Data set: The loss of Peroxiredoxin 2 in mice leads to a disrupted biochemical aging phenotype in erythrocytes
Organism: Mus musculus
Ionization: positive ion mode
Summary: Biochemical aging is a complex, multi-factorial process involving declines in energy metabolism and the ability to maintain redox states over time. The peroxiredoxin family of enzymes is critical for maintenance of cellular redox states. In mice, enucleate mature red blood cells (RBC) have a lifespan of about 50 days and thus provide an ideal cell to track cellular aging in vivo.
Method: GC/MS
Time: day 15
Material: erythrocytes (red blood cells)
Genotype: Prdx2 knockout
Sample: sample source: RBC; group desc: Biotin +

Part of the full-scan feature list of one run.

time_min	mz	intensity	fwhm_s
11.55	265.3	1.1e5	1
11.55	307.2	1.0e5	1
11.55	192.2	8.8e4	2
11.55	191.2	3.2e5	2
11.55	129.1	1.4e5	1
11.55	221.1	1.3e5	1
11.55	319.0	9.2e4	1
11.55	103.1	7.0e4	1
11.56	72.3	1.9e5	1
11.56	216.3	1.1e5	1
11.57	341.1	7.9e4	3
11.58	206.4	9.8e4	4
11.59	299.2	7.3e4	3
11.62	209.2	1.0e5	3
11.62	131.1	7.3e4	2
11.62	192.1	7.0e4	1
11.63	55.1	2.7e5	1
11.63	71.1	2.5e5	1
11.63	104.1	2.2e5	1
11.63	78.1	1.6e5	1
11.63	77.1	1.4e5	1
11.63	69.1	1.3e5	1
11.63	117.2	1.3e5	2
11.63	70.2	1.1e5	2
11.63	134.3	1.1e5	1
11.63	119.2	1.1e5	1
11.63	96.3	9.0e4	2
11.63	115.2	8.9e4	2
11.63	116.2	8.7e4	1
11.63	95.2	7.8e4	2
11.63	106.1	7.8e4	1
11.63	79.1	7.2e4	2
11.63	65.1	1.7e5	1
11.63	56.2	1.3e5	1
11.63	72.2	1.2e5	2
11.63	85.2	9.3e4	1
11.63	83.1	9.2e4	1
11.63	103.2	8.7e4	2
11.64	190.9	8.8e4	2
11.65	148.1	8.2e4	1
11.67	299.0	7.7e4	5
11.67	59.1	7.0e4	1
11.69	86.1	9.5e4	2
11.74	75.0	1.9e5	12
11.76	71.1	7.9e4	1
11.77	281.2	1.5e5	4
11.78	206.6	2.1e5	3
11.78	93.0	7.8e4	2
11.79	96.1	7.9e4	5
11.81	146.7	1.6e5	2
11.83	72.5	1.4e5	1
11.83	327.3	1.3e5	1
11.84	327.2	1.2e5	2
11.85	147.1	2.6e5	7
11.89	72.2	8.6e4	4
11.89	69.1	7.3e4	1
11.91	146.5	7.1e4	3
11.93	148.0	7.4e4	5
11.93	299.2	3.4e5	1
11.93	211.2	1.9e5	1
11.93	387.3	1.3e5	1
11.93	297.1	1.2e5	1
11.93	300.2	1.2e5	1
11.93	301.1	7.1e4	1
11.93	283.2	7.0e4	1
11.94	341.1	1.1e5	1
11.95	209.1	9.2e4	2
11.96	191.1	9.1e4	2
11.96	56.2	8.5e4	1
11.96	341.1	7.7e4	1
11.96	206.5	1.4e5	2
11.97	146.2	7.2e4	2
12.00	77.1	8.2e4	5
12.01	146.6	1.8e5	2
12.01	281.1	1.3e5	5
12.01	343.0	8.3e4	2
12.01	221.3	8.0e4	1
12.02	192.3	7.1e4	2
12.02	299.2	2.6e5	1
12.02	227.0	1.5e5	1
12.02	211.1	1.4e5	2
12.02	243.2	1.3e5	1
12.02	342.1	1.2e5	1
12.02	315.3	1.1e5	2
12.02	343.3	1.1e5	1
12.02	204.1	1.0e5	2
12.03	72.0	1.4e5	2
12.03	206.5	7.5e4	1
12.03	298.7	8.4e4	2
12.04	191.1	1.2e5	3
12.04	149.1	7.2e4	5
12.05	55.1	1.0e5	2
12.05	66.2	8.4e4	3
12.05	76.1	7.2e4	3
12.05	67.1	2.1e5	1
12.05	81.2	1.2e5	3
12.05	54.1	1.1e5	1
12.05	68.2	8.6e4	1
12.07	55.1	3.0e5	1
12.07	339.3	2.0e5	1
12.07	69.1	1.8e5	1
12.07	145.1	1.6e5	2
12.07	95.0	1.5e5	1
12.07	133.1	1.2e5	6
12.07	97.2	1.2e5	1
12.07	68.2	1.1e5	1
12.07	93.1	9.4e4	1
12.07	56.2	8.8e4	1
12.07	57.2	7.7e4	1
12.07	129.2	3.1e5	2
12.07	96.1	1.4e5	1
12.07	72.1	1.1e5	1
12.07	340.6	9.2e4	1
12.07	132.1	8.6e4	1
12.07	84.2	8.4e4	1
12.08	128.9	2.2e5	1
12.08	116.0	8.0e4	1
12.08	282.1	7.7e4	1
12.09	92.7	1.0e5	1
12.10	193.2	7.2e4	9
12.11	280.8	7.3e4	2
12.11	72.7	2.4e5	2
12.12	209.2	1.0e5	6
12.13	206.6	1.2e5	4
12.15	96.1	8.6e4	2
12.16	72.2	2.1e5	2
12.16	57.1	2.0e5	1
12.16	340.3	1.7e5	2
12.16	133.0	1.1e5	3
12.16	128.3	1.1e5	1
12.16	71.0	1.1e5	1
12.16	97.1	1.0e5	1
12.16	95.1	8.5e4	1
12.16	68.5	8.5e4	2
12.16	56.2	8.2e4	1
12.16	201.4	7.9e4	1
12.16	83.1	7.7e4	1
12.16	116.3	2.1e5	1
12.16	69.1	1.9e5	1
12.16	131.1	1.8e5	2
12.16	130.2	1.4e5	2
12.16	146.1	1.3e5	1
12.16	67.2	1.0e5	1
12.16	115.2	7.7e4	2
12.19	217.2	8.0e4	2
12.20	280.8	1.0e5	3
12.21	146.4	9.6e4	4
12.21	299.3	7.6e4	2
12.22	206.0	9.3e4	1
12.23	148.1	8.5e4	3
12.23	77.1	7.8e4	2
12.23	72.2	1.3e5	2
12.23	149.1	7.0e4	1
12.25	206.5	2.1e5	2
12.25	86.2	7.2e4	1
12.25	191.1	1.0e5	2
12.27	72.4	8.2e4	1
12.27	74.1	7.1e4	3
12.28	193.2	8.9e4	5
12.32	340.9	7.0e4	1
12.36	209.1	9.1e4	4
12.36	190.9	8.5e4	1
12.36	299.1	8.1e4	2
12.36	205.1	1.4e5	1
12.36	217.3	7.4e4	1
12.37	206.3	9.2e4	5
12.37	281.8	7.6e4	2
12.38	55.1	8.4e4	1
12.40	74.0	8.1e4	4
12.41	341.1	9.3e4	2
12.41	103.0	8.7e4	2
12.41	132.7	7.9e4	1
12.41	301.2	7.8e4	2
12.42	90.3	2.9e5	1
12.42	133.1	2.8e5	1
12.42	105.1	2.7e5	1
12.42	104.1	2.2e5	1
12.42	71.1	1.8e5	2
12.42	69.0	1.7e5	1
12.42	117.1	1.5e5	2
12.42	77.0	1.4e5	1
12.42	56.2	1.4e5	1
12.42	70.2	1.4e5	1
12.42	78.1	1.3e5	1
12.42	119.1	1.2e5	1
12.42	65.0	1.2e5	1
12.42	134.2	1.0e5	1
12.42	79.1	8.5e4	1
12.42	85.1	7.2e4	2
12.42	89.2	8.3e4	1
12.45	206.4	1.1e5	2
12.46	282.2	8.9e4	2
12.48	221.2	7.8e4	2
12.49	146.8	2.1e5	1
12.49	190.5	7.4e4	1
12.50	299.2	7.9e4	1
12.51	72.3	1.2e5	2
12.52	217.1	1.9e5	1
12.52	205.3	1.8e5	1
12.52	74.1	1.3e5	3
12.52	204.3	1.2e5	1
12.52	149.2	8.0e4	2
12.52	116.9	8.9e4	1
12.53	282.1	8.7e4	5
12.55	191.1	1.0e5	10
12.56	193.1	8.3e4	4
12.58	265.4	8.4e4	1
12.58	84.2	7.9e4	1
12.58	69.1	2.5e5	1
12.58	57.1	1.4e5	2
12.58	56.2	1.3e5	1
12.58	54.2	1.0e5	1
12.58	70.1	9.5e4	1
12.58	96.9	8.0e4	2
12.59	97.3	9.5e4	2
12.59	146.4	8.4e4	4
12.59	83.3	7.2e4	2
12.59	205.5	7.1e4	3
12.60	91.1	2.8e5	1
12.60	55.1	2.7e5	2
12.60	81.1	1.6e5	1
12.60	77.1	1.6e5	1
12.60	95.0	1.5e5	2
12.60	129.0	1.3e5	1
12.60	119.1	1.3e5	1
12.60	78.1	1.2e5	1
12.60	105.2	9.7e4	2
12.60	121.1	9.6e4	1
12.60	148.1	9.5e4	3
12.60	96.1	9.2e4	6
12.60	120.2	9.0e4	1
12.60	116.3	8.4e4	2
12.60	206.2	8.1e4	3
12.60	68.1	8.1e4	3
12.60	134.0	7.8e4	2
12.60	79.1	2.7e5	1
12.60	117.0	2.5e5	1
12.60	93.1	2.4e5	1
12.60	80.1	2.2e5	1
12.60	133.1	1.7e5	1
12.60	74.1	1.6e5	2
12.60	72.3	1.6e5	2
12.60	92.0	1.2e5	2
12.60	131.1	1.1e5	1
12.60	106.1	1.1e5	1
12.60	135.2	1.0e5	2
12.60	66.1	1.0e5	1
12.60	94.2	9.0e4	1
12.60	57.2	8.8e4	2
12.60	150.3	7.6e4	1
12.60	107.0	7.6e4	1
12.60	76.1	7.3e4	1
12.61	282.3	7.5e4	1
12.63	258.2	2.1e5	1
12.63	92.9	7.6e4	2
12.63	299.1	7.0e4	5
12.64	206.3	1.4e5	2
12.64	311.3	7.4e4	6
12.66	129.1	8.5e4	1
12.68	191.1	1.2e5	2
12.69	341.1	1.2e5	2
12.69	280.9	1.8e5	3
12.69	93.1	1.1e5	1
12.69	146.4	1.0e5	1
12.70	190.8	8.7e4	3
12.70	69.0	7.4e4	1
12.70	355.1	7.1e4	2
12.71	56.3	7.2e4	3
12.71	71.1	7.4e4	1
12.72	299.1	1.4e5	2
12.72	315.2	8.8e4	1
12.72	318.2	1.1e5	2
12.72	267.2	8.4e4	2
12.73	146.7	2.0e5	2
12.73	209.1	1.2e5	7
12.73	205.1	8.4e4	4
12.73	283.3	7.2e4	2
12.74	81.1	8.6e4	1
12.75	75.2	1.9e5	2
12.75	341.2	1.2e5	1
12.77	283.1	7.6e4	2
12.78	135.1	8.6e4	2
12.80	282.3	1.4e5	1
12.82	146.2	7.5e4	2
12.83	280.2	8.0e4	2
12.84	95.2	7.3e4	1
12.86	204.2	9.0e4	2
12.86	245.3	1.4e5	1
12.87	221.0	1.1e5	3
12.89	67.1	7.3e4	2
12.90	355.3	7.7e4	4
12.90	71.1	7.3e4	1
12.90	191.1	1.6e5	2
12.91	93.0	7.9e4	2
12.91	135.1	7.3e4	2
12.91	148.1	7.0e4	2
12.91	77.0	1.1e5	3
12.92	72.3	1.5e5	5
12.92	311.3	9.2e4	1
12.92	267.2	7.4e4	1
12.92	280.9	1.7e5	1
12.93	298.9	8.7e4	2
12.93	69.0	7.1e4	2
12.95	133.2	9.8e4	1
12.96	119.0	7.6e4	1
12.97	133.0	1.1e5	6
12.97	68.9	7.4e4	1
12.97	206.3	1.2e5	2
12.98	193.1	1.4e5	1
13.00	205.2	8.2e4	4
13.02	72.1	9.7e4	3
13.02	342.0	7.0e4	3
13.02	73.9	9.8e4	1
13.03	341.1	1.4e5	8
13.07	340.8	1.2e5	2
13.07	89.1	7.4e4	2
13.07	221.3	1.0e5	4
13.07	118.0	9.7e4	2
13.07	79.0	8.4e4	2
13.07	86.2	8.2e4	2
13.07	135.1	8.1e4	1
13.07	55.1	3.3e5	1
13.07	71.1	2.9e5	1
13.07	104.1	2.5e5	1
13.07	69.1	2.1e5	2
13.07	90.2	1.9e5	1
13.07	119.0	1.8e5	1
13.07	56.2	1.6e5	2
13.07	134.2	1.5e5	1
13.07	117.0	1.4e5	1
13.07	191.2	1.2e5	1
13.07	78.2	1.1e5	2
13.07	146.6	1.1e5	2
13.07	77.2	1.0e5	2
13.07	70.1	1.0e5	2
13.07	132.4	9.8e4	1
13.07	106.2	9.4e4	1
13.07	85.1	8.7e4	2
13.07	65.2	8.2e4	1
13.07	131.1	7.2e4	2
13.08	341.4	9.7e4	1
13.09	221.0	1.0e5	3
13.10	372.3	1.3e5	2
13.10	355.2	9.5e4	2
13.10	190.9	9.3e4	3
13.10	59.2	7.7e4	2
13.10	83.1	8.7e4	1
13.11	72.3	9.5e4	2
13.12	149.1	2.8e5	1
13.12	148.2	1.2e5	2
13.12	71.0	9.2e4	2
13.12	70.1	8.6e4	2
13.12	56.1	7.2e4	1
13.13	327.1	9.9e4	1
13.14	206.2	1.4e5	5
13.15	266.7	7.6e4	3
13.15	341.5	7.2e4	2
13.16	96.2	9.8e4	3
13.16	283.1	7.7e4	2
13.17	72.1	8.2e4	3
13.17	117.2	9.1e4	1
13.17	67.0	8.0e4	4
13.18	79.2	1.4e5	2
13.18	77.1	9.4e4	5
13.18	283.3	7.3e4	2
13.18	67.3	7.7e4	2
13.18	105.2	7.1e4	2
13.19	355.3	1.1e5	1
13.20	190.8	1.3e5	2
13.20	55.2	9.2e4	3
13.21	206.5	1.6e5	4
13.21	265.2	8.6e4	1
13.23	282.1	1.1e5	7
13.23	325.1	1.1e5	2
13.25	72.2	1.6e5	1
13.26	206.1	1.6e5	2
13.27	280.7	1.6e5	2
13.27	221.2	1.2e5	3
13.27	429.2	7.8e4	5
13.28	342.1	1.2e5	3
13.30	93.1	7.7e4	2
13.30	355.0	1.0e5	4
13.30	192.3	8.3e4	1
13.31	133.1	1.4e5	3
13.31	163.1	7.2e4	2
13.32	206.1	1.4e5	3
13.33	253.1	9.5e4	2
13.33	283.1	1.1e5	2
13.33	59.1	9.0e4	1
13.34	72.4	1.5e5	3
13.34	266.5	8.1e4	3
13.36	267.2	8.4e4	3
13.37	190.6	7.3e4	1
13.37	282.2	1.1e5	2
13.37	273.3	8.1e4	1
13.37	342.3	7.5e4	3
13.38	209.1	1.5e5	7
13.38	156.0	1.2e5	2
13.38	355.1	7.7e4	2
13.38	326.1	7.1e4	2
